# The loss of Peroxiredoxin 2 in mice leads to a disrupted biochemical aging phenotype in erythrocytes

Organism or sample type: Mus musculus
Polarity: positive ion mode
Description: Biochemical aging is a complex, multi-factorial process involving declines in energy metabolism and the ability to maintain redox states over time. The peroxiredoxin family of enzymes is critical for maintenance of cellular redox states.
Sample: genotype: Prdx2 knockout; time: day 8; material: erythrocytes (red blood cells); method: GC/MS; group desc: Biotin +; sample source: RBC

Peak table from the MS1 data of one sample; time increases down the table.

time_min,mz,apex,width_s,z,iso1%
12.75,205.5,6.4e4,2,-,-
12.77,205.0,8.2e4,1,-,-
12.77,206.1,7.1e4,7,-,-
12.77,191.1,8.9e4,2,-,-
12.79,146.7,1.1e5,1,-,-
12.82,131.0,6.5e4,2,-,-
12.83,149.0,6.9e4,1,-,-
12.84,280.7,7.4e4,3,-,-
12.84,97.0,6.4e4,2,-,-
12.85,71.9,7.9e4,1,-,-
12.85,282.1,7.6e4,1,-,-
12.85,204.4,7.4e4,1,-,-
12.85,80.9,7.3e4,3,-,-
12.85,245.2,1.1e5,1,-,-
12.85,267.2,7.0e4,3,-,-
12.85,205.3,6.9e4,1,-,-
12.86,341.1,7.2e4,2,-,-
12.87,146.6,1.1e5,1,-,-
12.88,146.2,8.8e4,2,-,-
12.88,355.1,7.9e4,1,-,-
12.88,282.2,9.9e4,2,-,-
12.88,132.9,6.4e4,3,-,-
12.89,220.8,7.2e4,1,-,-
12.91,77.0,8.9e4,2,-,-
12.91,299.1,8.7e4,3,-,-
12.92,148.2,9.8e4,3,-,-
12.93,309.3,1.0e5,1,-,-
12.93,283.3,5.8e4,3,-,-
12.93,68.9,6.1e4,2,-,-
12.94,116.9,9.3e4,1,-,-
12.95,341.1,7.3e4,4,-,-
12.96,205.3,7.8e4,2,-,-
12.97,96.1,1.1e5,3,-,-
12.97,204.2,9.9e4,2,-,-
12.97,133.0,8.6e4,1,-,-
13.00,55.0,5.7e4,2,-,-
13.00,146.5,1.0e5,3,-,-
13.00,205.3,6.9e4,3,-,-
13.01,206.5,1.8e5,2,-,-
13.01,191.1,1.0e5,5,-,-
13.02,282.2,1.0e5,1,-,-
13.02,72.3,7.9e4,1,-,-
13.02,205.9,8.1e4,7,-,-
13.02,280.5,9.2e4,1,-,-
13.02,221.2,8.2e4,1,-,-
13.05,220.9,5.7e4,3,-,-
13.06,95.2,8.0e4,1,-,-
13.06,104.1,2.5e5,1,-,-
13.06,90.4,2.5e5,2,-,-
13.06,134.1,1.9e5,1,-,-
13.06,69.1,1.7e5,1,-,-
13.06,56.2,1.5e5,1,-,-
13.06,85.2,1.2e5,1,-,-
13.06,119.2,1.2e5,2,-,-
13.06,103.0,1.1e5,1,-,-
13.06,70.1,8.6e4,1,-,-
13.06,67.2,7.1e4,1,-,-
13.06,115.2,5.8e4,1,-,-
13.06,329.1,5.7e4,1,-,-
13.07,77.0,1.5e5,1,-,-
13.07,78.1,1.5e5,1,-,-
13.07,89.9,1.1e5,1,-,-
13.07,117.0,1.1e5,1,-,-
13.07,106.1,1.0e5,1,-,-
13.07,79.2,9.9e4,1,-,-
13.07,89.3,9.0e4,2,-,-
13.07,97.2,9.0e4,2,-,-
13.07,83.2,7.9e4,1,-,-
13.07,65.0,6.0e4,2,-,-
13.08,267.1,1.0e5,1,-,-
13.09,146.4,6.8e4,2,-,-
13.11,206.4,7.5e4,1,-,-
13.11,149.1,2.2e5,1,-,-
13.11,57.1,9.1e4,1,-,-
13.11,95.0,6.8e4,2,-,-
13.11,355.2,6.2e4,3,-,-
13.11,69.4,6.1e4,2,-,-
13.11,298.9,5.7e4,3,-,-
13.11,167.1,5.7e4,2,-,-
13.12,193.1,6.7e4,2,-,-
13.13,69.2,5.7e4,3,-,-
13.14,97.1,5.8e4,2,-,-
13.14,131.2,6.4e4,4,-,-
13.15,191.9,6.5e4,1,-,-
13.15,206.3,1.4e5,4,-,-
13.16,91.1,8.1e4,2,-,-
13.16,117.1,7.8e4,1,-,-
13.17,79.1,7.0e4,3,-,-
13.17,283.1,7.1e4,1,-,-
13.18,146.3,1.0e5,3,-,-
13.19,67.2,9.0e4,1,-,-
13.19,105.1,5.8e4,1,-,-
13.20,341.0,1.0e5,5,-,-
13.20,265.1,6.1e4,3,-,-
13.21,299.2,8.9e4,4,-,-
13.21,312.3,5.8e4,1,-,-
13.22,129.1,6.7e4,1,-,-
13.22,148.1,1.0e5,2,-,-
13.24,341.3,7.8e4,2,-,-
13.25,191.6,6.6e4,1,-,-
13.25,146.8,1.6e5,1,-,-
13.25,280.4,5.9e4,1,-,-
13.26,311.2,1.1e5,5,-,-
13.26,355.0,1.0e5,1,1,39
13.26,221.3,6.4e4,2,-,-
13.26,267.0,5.8e4,4,-,-
13.26,280.0,6.3e4,2,-,-
13.27,72.4,1.1e5,1,-,-
13.27,131.1,6.5e4,2,-,-
13.28,265.1,6.0e4,1,-,-
13.29,191.0,9.6e4,5,-,-
13.29,193.2,9.1e4,2,-,-
13.29,192.2,6.6e4,1,-,-
13.29,96.3,7.2e4,6,-,-
13.30,129.2,5.8e4,3,-,-
13.30,149.0,6.3e4,4,-,-
13.31,299.2,1.3e5,1,-,-
13.31,148.2,1.0e5,1,-,-
13.31,205.8,7.5e4,5,-,-
13.31,251.2,5.8e4,1,-,-
13.31,209.1,1.4e5,4,-,-
13.32,341.1,1.3e5,5,-,-
13.32,193.1,9.9e4,2,-,-
13.33,282.1,9.8e4,4,-,-
13.33,149.4,5.9e4,2,-,-
13.34,342.1,5.7e4,5,-,-
13.36,93.0,8.2e4,1,-,-
13.36,55.1,6.6e4,1,-,-
13.36,274.3,6.3e4,1,-,-
13.36,272.9,5.8e4,1,-,-
13.36,156.0,7.0e4,1,-,-
13.36,186.0,6.3e4,1,-,-
13.37,74.1,1.2e5,6,-,-
13.37,132.1,8.8e4,1,-,-
13.37,218.3,5.8e4,2,-,-
13.37,117.1,6.1e4,2,-,-
13.37,95.2,5.7e4,1,-,-
13.39,189.1,5.7e4,1,-,-
13.39,190.9,1.1e5,3,-,-
13.40,205.9,5.7e4,1,-,-
13.41,96.2,1.4e5,1,-,-
13.41,59.1,8.3e4,1,-,-
13.41,146.6,9.4e4,3,-,-
13.41,221.2,8.5e4,6,-,-
13.41,283.1,6.5e4,5,-,-
13.42,265.1,6.8e4,1,-,-
13.42,149.0,6.6e4,4,-,-
13.44,148.1,9.6e4,3,-,-
13.44,428.9,6.2e4,1,-,-
13.44,326.8,5.7e4,2,-,-
13.44,206.4,1.4e5,2,-,-
13.44,205.6,6.6e4,3,-,-
13.45,93.1,5.9e4,2,-,-
13.46,205.3,8.8e4,2,-,-
13.46,131.0,7.0e4,1,-,-
13.47,77.1,9.2e4,2,-,-
13.48,280.7,9.5e4,2,-,-
13.48,190.8,8.9e4,2,-,-
13.48,327.1,6.6e4,4,-,-
13.48,299.3,8.2e4,3,-,-
13.48,341.2,7.5e4,3,-,-
13.49,96.3,8.3e4,2,-,-
13.49,280.3,6.9e4,1,-,-
13.49,206.0,9.4e4,2,-,-
13.51,193.1,8.8e4,2,-,-
13.51,192.1,6.1e4,2,-,-
13.51,145.5,6.1e4,1,-,-
13.52,206.4,2.7e5,2,-,-
13.53,72.0,6.1e4,1,-,-
13.53,149.0,6.7e4,1,-,-
13.55,283.2,8.6e4,3,1,31
13.55,135.1,6.6e4,3,-,-
13.56,96.1,1.1e5,4,-,-
13.56,210.1,6.9e4,1,-,-
13.57,205.2,7.7e4,2,-,-
13.58,327.7,7.4e4,1,-,-
13.59,221.2,9.3e4,4,-,-
13.59,280.6,8.8e4,3,-,-
13.59,429.0,6.7e4,3,-,-
13.61,191.1,1.4e5,1,-,-
13.61,75.9,5.9e4,1,-,-
13.61,149.0,5.7e4,2,-,-
13.61,203.4,6.6e4,1,-,-
13.61,146.6,7.9e4,2,-,-
13.63,119.1,6.1e4,1,-,-
13.63,267.1,7.6e4,3,1,25
13.66,355.2,7.8e4,1,-,-
13.66,327.1,7.3e4,2,-,-
13.66,324.9,6.7e4,2,-,-
13.66,55.2,7.3e4,1,-,-
13.66,148.1,7.1e4,7,-,-
13.66,129.0,6.1e4,2,-,-
13.67,146.4,5.9e4,1,-,-
13.68,133.0,1.1e5,3,-,-
13.68,429.0,7.5e4,4,-,-
13.68,282.1,1.2e5,2,-,-
13.68,145.1,7.0e4,1,-,-
13.69,315.3,5.7e4,1,-,-
13.70,134.1,7.6e4,1,-,-
13.70,72.5,1.7e5,1,-,-
13.70,205.1,6.6e4,5,-,-
13.70,93.1,6.0e4,3,-,-
13.71,298.8,7.2e4,1,-,-
13.71,148.6,6.6e4,2,-,-
13.71,282.4,6.3e4,2,-,-
13.71,429.4,8.6e4,3,-,-
13.71,59.0,6.2e4,2,-,-
13.71,309.3,6.0e4,7,-,-
13.72,204.7,6.3e4,1,-,-
13.73,299.2,1.0e5,3,1,26
13.73,75.3,6.6e4,2,-,-
13.74,190.6,7.9e4,2,-,-
13.74,325.1,7.3e4,1,-,-
13.75,149.2,8.1e4,3,-,-
13.75,148.1,7.4e4,2,-,-
13.75,221.2,9.7e4,4,-,-
13.75,77.1,8.4e4,1,-,-
13.76,205.2,6.9e4,3,-,-
13.77,192.1,6.3e4,2,-,-
13.77,72.1,8.5e4,3,-,-
13.77,132.7,8.4e4,2,-,-
13.78,355.0,7.0e4,3,-,-
13.79,429.2,7.5e4,1,-,-
13.80,77.1,7.7e4,2,-,-
13.80,69.2,6.3e4,2,-,-
13.80,95.7,1.0e5,1,-,-
13.80,204.0,7.2e4,2,-,-
13.80,163.1,5.8e4,1,-,-
13.82,340.6,6.4e4,4,-,-
13.83,342.1,7.4e4,1,-,-
13.83,133.0,1.2e5,4,-,-
13.83,298.9,5.8e4,2,-,-
13.83,327.1,6.7e4,5,-,-
13.84,264.9,6.2e4,1,-,-
13.84,146.1,5.7e4,1,-,-
13.85,131.1,9.7e4,2,-,-
13.85,117.0,6.0e4,1,-,-
13.85,55.2,6.6e4,2,-,-
13.86,72.3,1.2e5,2,-,-
13.87,146.2,7.2e4,1,-,-
13.87,129.2,5.7e4,2,-,-
13.88,265.4,7.5e4,1,-,-
13.88,204.7,8.1e4,3,-,-
13.88,280.7,1.3e5,1,-,-
13.88,343.1,8.4e4,1,-,-
13.89,355.0,1.0e5,2,-,-
13.90,429.4,8.8e4,2,-,-
13.90,299.2,8.3e4,5,-,-
13.90,430.2,6.4e4,1,-,-
13.90,132.7,1.1e5,2,-,-
13.90,355.2,8.9e4,2,-,-
13.90,221.2,1.2e5,3,-,-
13.90,283.2,9.4e4,1,-,-
13.90,265.1,7.8e4,2,-,-
13.90,429.1,7.8e4,2,-,-
13.91,267.9,5.7e4,1,-,-
13.92,221.8,6.1e4,2,-,-
13.92,205.5,8.8e4,5,-,-
13.92,340.7,6.1e4,1,-,-
13.93,72.0,8.2e4,4,-,-
13.95,283.1,9.0e4,5,-,-
13.95,135.0,6.3e4,1,-,-
13.95,339.5,8.1e4,2,-,-
13.96,96.8,5.8e4,2,-,-
13.97,340.5,5.8e4,3,-,-
13.97,95.1,7.0e4,3,-,-
13.97,192.3,6.3e4,3,-,-
13.98,132.5,7.7e4,3,-,-
13.98,55.1,6.2e4,5,-,-
13.98,267.0,1.1e5,2,-,-
14.01,220.9,7.1e4,1,-,-
14.01,341.3,1.6e5,2,-,-
14.02,133.1,1.7e5,8,-,-
14.03,54.8,5.9e4,2,-,-
14.03,135.2,6.8e4,1,-,-
14.04,280.7,1.2e5,2,-,-
14.04,415.0,7.0e4,3,-,-
14.04,81.1,5.7e4,1,-,-
14.05,146.3,9.5e4,3,-,-
14.05,267.1,7.4e4,2,-,-
14.05,354.8,6.0e4,3,-,-
14.05,205.9,1.4e5,1,-,-
14.06,300.7,6.0e4,1,-,-
14.06,192.1,6.5e4,3,-,-
14.06,190.2,7.4e4,2,-,-
14.07,220.7,7.4e4,2,-,-
14.07,327.0,1.0e5,1,-,-
14.07,148.1,9.4e4,3,-,-
14.07,96.7,8.5e4,3,-,-
14.07,265.1,6.4e4,3,-,-
14.08,326.1,5.9e4,2,-,-
14.09,251.0,6.1e4,2,-,-
14.09,265.3,6.1e4,3,-,-
14.09,249.3,5.8e4,1,-,-
14.10,355.2,7.9e4,8,-,-
14.10,93.0,6.2e4,4,-,-
14.10,55.4,6.0e4,1,-,-
14.10,135.1,6.2e4,4,-,-
14.11,343.3,6.6e4,1,-,-
14.11,204.0,6.1e4,2,-,-
14.12,283.2,1.2e5,3,1,31
14.12,204.9,8.0e4,2,-,-
14.13,96.3,1.4e5,2,-,-
14.13,132.7,1.1e5,3,-,-
14.13,72.2,1.4e5,3,-,-
14.13,148.6,6.8e4,1,-,-
14.14,95.1,7.6e4,5,-,-
14.15,205.4,1.4e5,3,-,-
14.15,146.2,9.0e4,1,-,-
14.15,177.1,7.5e4,2,-,-
14.16,206.3,2.6e5,3,-,-
14.16,148.3,8.8e4,2,-,-
14.17,119.1,7.0e4,3,-,-
14.18,324.8,7.9e4,4,-,-
14.18,343.1,7.6e4,3,-,-
14.18,268.1,5.7e4,2,-,-
14.18,220.8,7.0e4,3,-,-
14.18,269.0,5.9e4,2,-,-
14.19,72.3,1.4e5,1,-,-
14.19,325.9,7.3e4,1,-,-
14.19,431.1,7.0e4,1,-,-
14.19,165.0,6.5e4,1,-,-
14.19,129.2,6.4e4,3,-,-
14.20,145.3,8.4e4,1,-,-
14.20,55.4,6.3e4,2,-,-
14.20,146.2,8.7e4,3,-,-
14.21,280.0,7.0e4,3,-,-
14.21,266.4,6.8e4,3,-,-
14.21,280.6,1.6e5,6,-,-
14.21,206.0,1.4e5,3,-,-
14.21,190.3,6.7e4,6,-,-
14.22,204.0,7.6e4,2,-,-
14.22,326.8,7.3e4,1,-,-
14.22,431.2,6.3e4,1,-,-
14.23,93.1,7.1e4,2,-,-
14.23,131.2,8.7e4,1,-,-
14.23,163.1,6.3e4,2,-,-
14.24,340.4,5.8e4,6,-,-
14.25,205.6,1.0e5,1,-,-
14.25,223.2,8.6e4,1,-,-
14.25,77.2,7.3e4,2,-,-
14.26,210.2,8.8e4,1,-,-
14.26,96.1,2.1e5,2,-,-
14.26,431.2,6.4e4,1,-,-
14.27,324.8,1.0e5,2,1,35
14.27,266.4,8.3e4,1,-,-
14.27,59.2,6.6e4,1,-,-
14.28,249.1,7.1e4,4,-,-
14.28,343.0,9.9e4,2,-,-
14.28,114.9,6.4e4,2,-,-
14.29,72.0,9.2e4,6,-,-
14.29,340.3,1.0e5,8,-,-
14.29,219.2,6.2e4,1,-,-
14.30,77.0,6.2e4,3,-,-
14.30,221.2,1.5e5,2,-,-
14.31,415.0,9.2e4,1,-,-
14.32,326.1,1.0e5,2,-,-
14.32,55.2,6.7e4,2,-,-
14.32,189.0,7.2e4,1,-,-
14.33,97.0,5.9e4,1,-,-
14.33,430.0,7.4e4,1,-,-
14.33,117.1,6.8e4,2,-,-
14.33,76.7,6.3e4,1,-,-
14.33,357.3,6.1e4,2,-,-
14.33,71.4,6.0e4,2,-,-
14.33,190.5,1.3e5,3,-,-
14.33,299.2,8.7e4,3,-,-
14.34,131.1,5.8e4,1,-,-
14.35,204.9,8.6e4,3,-,-
14.35,339.8,6.5e4,4,-,-
14.35,205.5,1.0e5,1,-,-
14.35,204.4,9.3e4,2,-,-
14.36,132.3,8.2e4,2,-,-
14.37,268.2,6.2e4,1,-,-
14.37,117.4,5.8e4,3,-,-
14.37,269.1,5.8e4,3,-,-
14.38,205.8,1.3e5,1,-,-
14.38,328.2,6.7e4,1,-,-
14.38,431.2,6.5e4,2,-,-
14.39,95.1,5.7e4,6,-,-
14.39,299.2,8.1e4,1,-,-
14.39,328.1,7.7e4,2,-,-
14.40,326.0,9.0e4,3,-,-
14.40,315.1,7.2e4,1,-,-
14.40,205.3,1.3e5,7,-,-
14.40,55.2,7.6e4,1,-,-
14.40,249.1,7.6e4,4,-,-
14.40,204.1,6.9e4,2,-,-
14.40,128.9,6.3e4,2,-,-
14.40,430.2,8.1e4,3,-,-
14.40,149.1,7.8e4,2,-,-
14.40,131.1,6.7e4,5,-,-
14.41,72.4,2.7e5,1,-,-
14.41,93.5,7.1e4,1,-,-
14.42,340.8,2.6e5,2,-,-
14.42,280.2,7.4e4,3,-,-
14.42,133.0,2.4e5,4,-,-
14.42,103.1,7.6e4,1,-,-
14.42,190.0,9.1e4,4,-,-
14.43,204.7,1.1e5,3,-,-
